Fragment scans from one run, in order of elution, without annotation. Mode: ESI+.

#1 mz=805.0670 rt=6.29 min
Large (15-100%) | 357.275, 410.325, 413.264, 414.267, 415.279, 416.283, 433.290
Small (0-15%) | 358.285, 375.287, 408.314, 409.312, 411.326, 608.416, 608.917

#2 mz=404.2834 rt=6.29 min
Large (15-100%) | 149.055, 357.276
Small (0-15%) | 105.031, 143.108, 150.060, 201.146, 243.119, 247.168, 355.261, 357.178, 369.222, 380.275, 386.273, 397.255

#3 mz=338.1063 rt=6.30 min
Large (15-100%) | 91.049, 105.027, 106.030, 118.066, 139.071, 165.050, 179.082, 182.990, 196.123, 209.071, 226.158, 269.065, 277.141, 338.109

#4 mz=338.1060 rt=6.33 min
Large (15-100%) | 81.032, 105.026, 106.033, 107.035, 107.057, 149.057, 151.060, 152.065, 169.091, 188.988, 219.012, 283.029, 326.223, 338.105

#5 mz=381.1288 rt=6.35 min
Large (15-100%) | 381.127
Small (0-15%) | 97.059, 105.030, 123.073, 140.031, 149.056, 149.105, 151.063, 181.036, 199.039, 217.159, 225.067, 253.054, 273.184

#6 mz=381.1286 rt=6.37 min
Large (15-100%) | 149.057, 381.126
Small (0-15%) | 105.029, 106.037, 119.082, 150.059, 165.082, 167.087, 173.129, 199.048, 215.014, 225.061, 226.063, 259.090

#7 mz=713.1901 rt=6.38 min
Large (15-100%) | 399.072, 400.077, 417.084
Small (0-15%) | 149.057, 150.059, 177.107, 285.064, 337.104, 357.276, 389.086, 401.076, 402.052, 411.064, 418.089

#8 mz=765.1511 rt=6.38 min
Large (15-100%) | 149.055, 451.036, 469.045, 470.049
Small (0-15%) | 133.080, 177.111, 337.099, 371.083, 373.068, 389.083, 397.306, 415.322, 452.039, 471.048

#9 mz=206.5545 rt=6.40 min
Large (15-100%) | 105.031, 160.987, 161.988, 178.997, 184.002, 197.011, 198.011, 199.038, 202.012
Small (0-15%) | 77.047, 92.995, 165.987, 196.983, 199.015

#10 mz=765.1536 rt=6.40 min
Large (15-100%) | 149.055, 451.034, 469.046, 470.050
Small (0-15%) | 133.082, 177.110, 184.072, 313.271, 337.102, 338.113, 397.305, 447.238, 452.040, 471.047

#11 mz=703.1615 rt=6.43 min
Large (15-100%) | 149.057, 389.045, 391.042, 407.057, 408.059, 409.049
Small (0-15%) | 133.084, 177.112, 184.067, 227.126, 285.063, 390.046, 407.012, 410.051

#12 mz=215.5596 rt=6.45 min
Large (15-100%) | 105.028, 106.032, 160.986, 165.992, 179.000, 197.008, 198.010, 202.013
Small (0-15%) | 77.032, 87.001, 118.978, 147.978, 183.999, 199.044

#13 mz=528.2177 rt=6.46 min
Large (15-100%) | 525.172, 526.174
Small (0-15%) | 133.083, 149.057, 301.094, 319.104, 320.113, 333.093, 334.095, 337.101, 371.163, 372.157, 427.201, 445.210

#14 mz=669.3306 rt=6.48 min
Large (15-100%) | 337.104, 338.106, 353.078, 355.212, 373.223, 374.225, 391.235
Small (0-15%) | 247.082, 261.098, 353.200, 354.083, 371.210, 392.236, 669.330

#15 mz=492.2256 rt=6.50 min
Large (15-100%) | 149.057, 334.095, 335.095
Small (0-15%) | 105.029, 150.059, 245.136, 248.083, 285.063, 326.156, 334.161, 336.087, 371.080, 373.220, 475.096

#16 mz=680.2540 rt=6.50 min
Large (15-100%) | 337.102, 365.134, 366.136
Small (0-15%) | 89.054, 133.081, 227.200, 243.099, 338.105, 339.109, 365.205, 367.141

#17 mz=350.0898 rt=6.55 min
Large (15-100%) | 105.029, 121.024, 149.056, 165.051, 233.075
Small (0-15%) | 106.031, 122.028, 143.006, 150.059, 166.053, 215.017, 230.064, 285.065, 334.302

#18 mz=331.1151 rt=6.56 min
Large (15-100%) | 105.029, 121.024, 149.056
Small (0-15%) | 79.048, 95.092, 106.030, 109.096, 111.075, 122.029, 150.059, 165.050, 166.053

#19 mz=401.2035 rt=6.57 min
Large (15-100%) | 147.042, 345.144, 401.205
Small (0-15%) | 105.028, 119.082, 121.097, 132.085, 143.117, 215.005, 216.162, 271.067, 281.008, 289.072, 399.323

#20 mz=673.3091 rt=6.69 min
Large (15-100%) | 345.177, 351.120
Small (0-15%) | 133.080, 149.057, 163.072, 177.105, 289.117, 309.276, 329.140, 346.180, 347.182, 352.118, 363.197

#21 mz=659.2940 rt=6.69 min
Large (15-100%) | 345.178, 346.181
Small (0-15%) | 133.083, 149.058, 163.073, 177.107, 211.069, 267.136, 289.114, 323.196, 335.122, 337.103, 338.107, 351.118

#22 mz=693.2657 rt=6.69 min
Large (15-100%) | 351.118, 365.134, 366.134
Small (0-15%) | 133.082, 165.084, 177.110, 209.121, 221.135, 352.118, 353.127, 363.176, 367.088, 367.142, 379.245

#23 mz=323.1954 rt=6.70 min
Large (15-100%) | 109.001, 136.997
Small (0-15%) | 80.970, 97.989, 98.981, 105.066, 127.008, 135.080, 136.961, 137.076, 138.002, 155.008, 160.071, 215.024

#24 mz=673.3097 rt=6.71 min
Large (15-100%) | 149.055, 163.074, 345.178, 346.180, 351.120
Small (0-15%) | 121.095, 133.083, 175.092, 177.111, 218.108, 289.116, 347.182, 352.119, 365.129

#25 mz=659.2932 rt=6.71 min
Large (15-100%) | 133.082, 149.055, 163.072, 337.098, 345.177
Small (0-15%) | 131.067, 177.110, 221.133, 331.188, 333.206, 346.179, 347.201, 351.120, 539.183

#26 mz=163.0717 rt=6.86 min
Large (15-100%) | 77.034, 105.029
Small (0-15%) | 76.021, 78.039, 95.046, 106.034, 118.028

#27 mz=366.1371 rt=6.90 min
Large (15-100%) | 105.029, 179.141, 366.133
Small (0-15%) | 106.034, 107.117, 116.058, 160.986, 170.107, 208.964, 216.029, 219.008, 248.209, 285.107, 325.098

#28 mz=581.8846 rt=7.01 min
Large (15-100%) | 89.054, 121.061, 133.082, 165.088, 177.109, 221.134, 247.204, 291.230
Small (0-15%) | 131.066, 175.095, 199.122, 209.112, 248.206, 292.234

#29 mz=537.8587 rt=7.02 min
Large (15-100%) | 89.055, 121.061, 131.069, 133.081, 147.076, 163.072, 165.087, 177.109, 247.203, 291.228
Small (0-15%) | 105.029, 175.093, 209.113, 292.233

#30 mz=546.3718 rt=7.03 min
Large (15-100%) | 89.054, 121.061, 133.082, 149.056, 163.072, 165.088, 177.108, 193.083, 209.114, 247.203, 291.229, 351.141
Small (0-15%) | 166.089, 283.172

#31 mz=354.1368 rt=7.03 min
Large (15-100%) | 105.029, 163.072, 199.043, 343.102
Small (0-15%) | 106.032, 164.075, 181.028, 200.042, 239.071, 281.099, 303.068, 304.067, 305.065, 325.095

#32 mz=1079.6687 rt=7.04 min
Large (15-100%) | 1079.672
Small (0-15%) | 133.081, 177.112, 256.156, 291.232, 292.230, 365.129, 751.395, 1058.695, 1059.694, 1074.712, 1075.724, 1076.724, 1077.712

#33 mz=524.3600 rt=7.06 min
Large (15-100%) | 105.029, 163.072, 354.137, 355.137, 487.158, 488.160, 489.159
Small (0-15%) | 164.076, 293.118, 294.121, 343.100, 365.120, 383.133, 490.160

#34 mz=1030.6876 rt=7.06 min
Large (15-100%) | 133.082, 177.110, 691.314, 692.324, 1014.664, 1030.686
Small (0-15%) | 89.055, 219.116, 221.138, 291.228, 333.240, 343.217, 693.323, 1013.657

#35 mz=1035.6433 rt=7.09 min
Large (15-100%) | 691.313, 692.314, 693.322, 1035.644
Small (0-15%) | 133.084, 163.072, 177.114, 291.229, 694.319, 695.313, 709.317, 710.339, 1031.691, 1032.682

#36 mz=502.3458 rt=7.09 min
Large (15-100%) | 89.058, 105.029, 121.067, 133.081, 147.073, 163.072, 165.088, 177.106, 193.119, 247.200, 291.229, 354.144, 483.345, 502.338

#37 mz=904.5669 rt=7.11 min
Large (15-100%) | 307.260, 904.566
Small (0-15%) | 115.071, 133.080, 163.073, 177.106, 239.145, 276.164, 308.265, 309.191, 365.139, 427.355, 632.269, 900.614

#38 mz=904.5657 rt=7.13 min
Large (15-100%) | 307.260, 904.569
Small (0-15%) | 117.086, 131.065, 133.081, 177.109, 308.270, 365.137, 471.292, 548.749, 567.330, 632.262, 901.574, 902.856

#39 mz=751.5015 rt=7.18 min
Large (15-100%) | 133.082, 163.072, 175.092, 177.108, 221.131, 283.256, 307.263, 365.135, 409.159, 411.127, 730.534, 747.558, 748.571, 749.494

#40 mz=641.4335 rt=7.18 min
Large (15-100%) | 89.056, 133.082, 163.072, 165.087, 177.108, 221.137, 261.217, 300.285, 305.241, 307.260, 365.134, 627.462, 639.406
Small (0-15%) | 639.285

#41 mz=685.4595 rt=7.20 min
Large (15-100%) | 133.082, 177.109, 341.265, 365.135, 683.432
Small (0-15%) | 163.073, 175.094, 221.135, 261.220, 283.170, 305.246, 307.260, 342.268, 343.218

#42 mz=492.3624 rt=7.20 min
Large (15-100%) | 117.088, 133.081, 177.109, 221.136, 241.210, 265.162
Small (0-15%) | 89.054, 113.130, 175.091, 266.163, 272.259, 309.187, 365.133, 489.319

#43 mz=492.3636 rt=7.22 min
Large (15-100%) | 89.056, 133.082, 134.086, 177.109, 221.141, 327.197
Small (0-15%) | 175.143, 178.116, 179.122, 195.121, 239.146, 333.184, 419.228, 459.278

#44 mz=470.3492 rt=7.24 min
Large (15-100%) | 133.083, 177.109, 195.117, 221.135, 283.176, 284.171, 451.364
Small (0-15%) | 121.103, 134.089, 239.149, 279.226, 384.134, 411.128, 452.366

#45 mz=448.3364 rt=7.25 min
Large (15-100%) | 89.054, 102.065, 105.026, 133.082, 134.086, 163.073, 175.095, 177.108, 221.136, 239.066, 239.107, 283.093, 284.102, 385.276

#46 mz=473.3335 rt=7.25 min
Large (15-100%) | 89.055, 90.062, 133.082, 134.096, 144.073, 175.095, 177.110, 178.110, 221.134, 261.105, 283.170, 333.189, 377.215, 471.140

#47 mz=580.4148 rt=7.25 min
Large (15-100%) | 89.056, 133.082, 177.109, 183.207, 221.133, 241.217, 265.158, 283.175, 365.136
Small (0-15%) | 87.039, 178.113, 227.233, 362.238, 435.204

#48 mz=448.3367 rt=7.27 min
Large (15-100%) | 89.057, 133.084, 177.108, 283.091, 415.249, 431.276
Small (0-15%) | 166.088, 221.149, 227.233, 239.061, 243.140, 399.251, 406.268, 433.266

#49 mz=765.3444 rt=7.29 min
Large (15-100%) | 365.133, 366.138, 423.196
Small (0-15%) | 133.081, 163.074, 177.109, 184.069, 283.261, 359.295, 367.139, 399.285, 424.201, 425.203

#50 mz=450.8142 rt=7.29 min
Large (15-100%) | 89.055, 133.083, 149.056, 169.044, 177.111, 221.133, 241.211, 397.241, 415.248, 417.287, 433.262, 435.295, 436.293, 449.282

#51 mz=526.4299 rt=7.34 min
Large (15-100%) | 89.056, 133.082, 177.111, 184.070, 327.199, 494.308, 509.401
Small (0-15%) | 87.039, 134.086, 149.052, 185.124, 233.073, 510.414, 524.314

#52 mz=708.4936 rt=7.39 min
Large (15-100%) | 365.133, 708.493
Small (0-15%) | 87.037, 89.056, 117.087, 133.083, 177.110, 184.072, 283.174, 283.261, 309.276, 310.280, 366.136

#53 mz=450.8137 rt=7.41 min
Large (15-100%) | 133.082, 173.130, 177.109, 221.136, 255.210, 283.174, 327.236, 437.226
Small (0-15%) | 89.056, 144.070, 149.055, 166.090, 174.132, 241.210

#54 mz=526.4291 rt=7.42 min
Large (15-100%) | 89.055, 133.083, 149.056, 177.109, 184.070, 327.200
Small (0-15%) | 113.127, 117.087, 134.086, 233.077, 239.145, 283.174, 509.400, 510.407

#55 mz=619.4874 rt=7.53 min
Large (15-100%) | 319.222, 320.225, 323.253
Small (0-15%) | 149.056, 283.260, 321.232, 324.258, 341.252, 355.231, 356.235, 359.261

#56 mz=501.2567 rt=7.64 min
Large (15-100%) | 215.041, 371.120, 445.196, 501.257
Small (0-15%) | 233.051, 271.069, 327.128, 343.125, 345.142, 389.130, 399.189, 401.201, 427.184, 446.198

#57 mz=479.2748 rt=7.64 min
Large (15-100%) | 136.996, 191.008, 200.992, 219.002
Small (0-15%) | 109.002, 133.082, 147.016, 155.007, 172.995, 175.013, 193.058, 220.005, 237.013, 293.076

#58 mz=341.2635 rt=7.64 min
Large (15-100%) | 105.028, 163.076, 339.217
Small (0-15%) | 93.075, 105.050, 155.068, 199.111, 214.159, 241.155, 251.079, 277.104, 318.172, 321.212, 324.247

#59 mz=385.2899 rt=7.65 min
Large (15-100%) | 341.248, 360.267, 385.286
Small (0-15%) | 109.094, 146.994, 159.073, 184.077, 200.046, 305.227, 340.216, 342.250, 345.243, 359.278, 361.267

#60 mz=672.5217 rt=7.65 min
Large (15-100%) | 89.054, 133.083, 163.070, 177.110, 355.280, 356.287, 459.276, 655.500, 672.523
Small (0-15%) | 97.096, 114.060, 149.055, 221.130, 656.508

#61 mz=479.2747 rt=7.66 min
Large (15-100%) | 136.995, 191.007, 200.991, 219.002
Small (0-15%) | 89.055, 109.001, 133.082, 147.016, 177.108, 220.006, 237.014, 275.067, 283.171, 293.075

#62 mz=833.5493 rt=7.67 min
Large (15-100%) | 355.279, 501.256, 502.259
Small (0-15%) | 89.053, 133.082, 177.107, 221.138, 227.235, 271.263, 315.286, 356.282, 503.265, 817.586, 818.597

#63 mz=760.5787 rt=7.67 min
Large (15-100%) | 184.070, 445.229
Small (0-15%) | 124.997, 133.082, 177.109, 185.072, 247.207, 309.275, 355.280, 446.235, 459.298, 501.265, 744.548, 760.578

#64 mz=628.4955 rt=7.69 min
Large (15-100%) | 325.196, 326.198
Small (0-15%) | 89.055, 133.082, 149.056, 151.074, 177.110, 269.131, 299.251, 311.254, 325.294, 327.201, 337.102, 338.102

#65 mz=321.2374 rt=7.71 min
Large (15-100%) | 89.018, 99.004, 145.085, 190.982
Small (0-15%) | 113.016, 146.083, 146.996, 149.050, 155.074, 165.005, 175.060, 229.038, 247.044, 321.241

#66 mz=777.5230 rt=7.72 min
Large (15-100%) | 355.279, 356.283, 445.229, 446.232
Small (0-15%) | 180.989, 184.070, 315.096, 325.192, 357.290, 371.155, 389.163, 423.249, 424.253, 447.234

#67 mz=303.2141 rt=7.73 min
Large (15-100%) | 89.019, 99.004
Small (0-15%) | 93.064, 98.055, 100.007, 103.036, 106.065, 107.030, 109.094, 117.010, 136.166, 145.081, 187.110, 209.126

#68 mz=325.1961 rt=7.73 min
Large (15-100%) | 186.220, 269.144, 325.198
Small (0-15%) | 107.046, 124.995, 129.009, 149.049, 163.107, 167.036, 184.201, 217.036, 223.045, 248.136, 277.128

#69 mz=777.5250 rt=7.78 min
Large (15-100%) | 355.280, 356.283, 445.231, 446.233
Small (0-15%) | 184.070, 315.094, 357.286, 389.167, 390.173, 423.246, 424.258, 447.239

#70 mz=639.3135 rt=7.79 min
Large (15-100%) | 325.197, 326.199, 337.102, 338.107
Small (0-15%) | 133.084, 144.074, 165.086, 217.103, 269.138, 327.205, 339.111, 343.221, 356.220, 637.414

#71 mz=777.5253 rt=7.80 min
Large (15-100%) | 355.280, 356.285, 445.231, 446.234
Small (0-15%) | 133.082, 180.986, 184.071, 309.277, 315.094, 357.285, 389.167, 424.245, 447.236, 461.223

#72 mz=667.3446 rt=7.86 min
Large (15-100%) | 325.196, 355.278, 365.135, 366.138
Small (0-15%) | 133.081, 149.058, 177.111, 309.281, 311.256, 326.202, 367.137, 486.410, 663.461, 664.460

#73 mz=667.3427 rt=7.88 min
Large (15-100%) | 325.197, 355.278, 365.133, 366.137
Small (0-15%) | 89.055, 133.079, 177.108, 283.168, 309.274, 326.200, 367.137, 455.118, 664.488, 665.460

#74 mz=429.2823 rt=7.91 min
Large (15-100%) | 179.066, 180.070, 207.061
Small (0-15%) | 121.061, 125.054, 133.097, 147.116, 149.057, 151.073, 161.056, 179.096, 197.080, 199.149, 225.075

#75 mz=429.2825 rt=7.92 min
Large (15-100%) | 179.066, 180.069, 207.063
Small (0-15%) | 95.082, 97.064, 105.073, 123.077, 125.058, 151.071, 197.076, 208.069, 225.072, 311.292, 427.316

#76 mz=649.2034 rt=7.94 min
Large (15-100%) | 149.056, 337.103, 649.203
Small (0-15%) | 105.030, 133.082, 147.040, 150.058, 163.072, 309.275, 338.106, 365.133, 527.168, 647.425, 647.464

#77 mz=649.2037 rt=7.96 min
Large (15-100%) | 337.102, 649.203
Small (0-15%) | 105.029, 133.083, 147.042, 149.057, 150.060, 163.072, 325.195, 338.107, 339.108, 365.133, 527.170, 647.463

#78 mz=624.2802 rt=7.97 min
Large (15-100%) | 105.029, 163.072, 337.103
Small (0-15%) | 123.113, 133.082, 149.058, 164.075, 311.254, 325.197, 326.198, 338.103, 393.345, 412.371, 429.377

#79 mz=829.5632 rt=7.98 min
Large (15-100%) | 355.280, 356.283
Small (0-15%) | 117.087, 133.081, 177.111, 184.071, 307.261, 309.272, 357.287, 415.277, 481.263, 497.271, 519.233, 827.677

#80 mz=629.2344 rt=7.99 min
Large (15-100%) | 261.107, 409.127, 629.236
Small (0-15%) | 89.056, 133.084, 163.071, 177.108, 262.108, 325.198, 337.101, 338.109, 410.129, 507.197, 508.207

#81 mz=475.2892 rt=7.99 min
Large (15-100%) | 123.003, 141.014, 159.026, 169.010, 187.021, 215.016
Small (0-15%) | 113.019, 125.020, 135.111, 138.027, 147.112, 197.006, 225.071, 251.051

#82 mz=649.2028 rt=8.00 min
Large (15-100%) | 337.103, 649.204
Small (0-15%) | 133.082, 149.056, 163.072, 177.110, 221.130, 283.174, 325.194, 338.110, 365.130, 527.161, 528.180, 647.466

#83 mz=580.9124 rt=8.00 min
Large (15-100%) | 133.084, 177.110, 197.224, 221.140, 239.144, 327.201, 337.106, 371.227, 397.347, 398.348, 447.293, 567.448, 579.339, 579.384

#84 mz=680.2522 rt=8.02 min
Large (15-100%) | 337.102, 338.106, 365.133, 366.136
Small (0-15%) | 177.108, 283.261, 307.263, 309.277, 339.207, 367.140, 395.374, 631.387, 677.477, 678.479

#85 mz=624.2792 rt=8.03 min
Large (15-100%) | 105.029, 163.071
Small (0-15%) | 89.051, 106.034, 133.083, 149.057, 164.074, 177.109, 261.107, 311.255, 325.196, 337.101, 409.121, 411.362

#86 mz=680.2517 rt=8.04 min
Large (15-100%) | 337.102, 365.134, 366.136
Small (0-15%) | 133.082, 177.109, 307.260, 309.274, 338.107, 339.107, 355.277, 367.142, 615.430, 677.478, 678.489

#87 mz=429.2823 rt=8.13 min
Large (15-100%) | 107.080, 125.056, 125.092, 133.060, 151.071, 152.074, 161.058, 179.066, 197.078, 225.075, 226.075, 427.336
Small (0-15%) | 207.062, 207.133

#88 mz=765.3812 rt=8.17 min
Large (15-100%) | 184.071, 337.102, 451.265, 452.267
Small (0-15%) | 133.083, 177.110, 185.074, 283.258, 307.261, 309.275, 338.107, 365.135, 449.248, 453.271

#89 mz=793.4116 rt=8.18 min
Large (15-100%) | 184.070, 307.261, 309.277, 337.101, 365.133, 451.265, 452.270, 477.248
Small (0-15%) | 133.082, 177.108, 366.139, 369.293, 479.251, 605.552

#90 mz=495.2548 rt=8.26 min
Large (15-100%) | 327.068, 383.130, 439.193, 440.196, 495.255
Small (0-15%) | 89.058, 150.100, 270.997, 328.077, 337.127, 384.131, 477.325, 493.285, 493.334

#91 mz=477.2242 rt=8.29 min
Large (15-100%) | 150.999, 169.009, 178.995, 197.004, 423.194, 477.221
Small (0-15%) | 105.028, 161.129, 199.009, 215.012, 251.035, 253.071, 320.222, 355.298

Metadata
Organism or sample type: Homo sapiens
Instrument: maXis
Study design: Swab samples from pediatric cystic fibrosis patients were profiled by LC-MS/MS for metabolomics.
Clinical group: pediatric cystic fibrosis
Method: maXis LC-MS/MS
Title: Pediatric CF samples
Keywords: Cystic fibrosis, pediatric
Accession: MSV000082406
